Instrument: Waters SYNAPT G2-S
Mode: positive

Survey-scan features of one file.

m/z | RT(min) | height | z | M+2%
107.085 | 4.39 | 3.8e2 | - | -
417.155 | 4.40 | 1.3e3 | - | -
286.107 | 4.40 | 6.2e2 | - | -
170.060 | 4.40 | 5.3e2 | - | -
226.075 | 4.40 | 4.2e2 | - | -
275.091 | 4.42 | 8.7e2 | - | -
397.185 | 4.42 | 3.9e2 | - | -
497.067 | 4.44 | 7.4e2 | - | -
511.302 | 4.44 | 6.4e2 | - | -
475.086 | 4.44 | 5.0e2 | - | -
628.381 | 4.46 | 1.5e3 | 1 | -
285.101 | 4.49 | 1.0e3 | - | -
362.199 | 4.49 | 8.2e2 | - | -
315.062 | 4.49 | 6.0e2 | - | -
119.086 | 4.49 | 6.0e2 | - | -
300.029 | 4.49 | 5.9e2 | - | -
277.047 | 4.51 | 5.2e3 | 1 | -
439.164 | 4.51 | 4.3e3 | 1 | -
239.059 | 4.51 | 3.9e3 | 1 | -
412.141 | 4.51 | 3.6e3 | 1 | -
223.094 | 4.51 | 2.8e3 | - | -
325.212 | 4.51 | 2.3e3 | - | -
165.091 | 4.51 | 2.1e3 | - | -
265.141 | 4.51 | 1.9e3 | 1 | 7
299.091 | 4.51 | 1.9e3 | - | -
245.076 | 4.51 | 1.4e3 | - | -
425.175 | 4.51 | 1.2e3 | - | -
271.075 | 4.51 | 1.2e3 | - | -
454.128 | 4.51 | 1.2e3 | - | -
364.138 | 4.51 | 1.0e3 | - | -
285.104 | 4.51 | 9.4e2 | - | -
640.970 | 4.51 | 8.6e2 | - | -
314.056 | 4.51 | 5.4e2 | - | -
413.266 | 4.51 | 5.0e2 | - | -
396.111 | 4.51 | 4.7e2 | - | -
137.096 | 4.51 | 4.3e2 | - | -
461.144 | 4.51 | 4.1e2 | - | -
390.121 | 4.52 | 5.7e3 | 1 | -
395.077 | 4.52 | 2.7e3 | - | -
197.063 | 4.52 | 2.0e3 | 1 | -
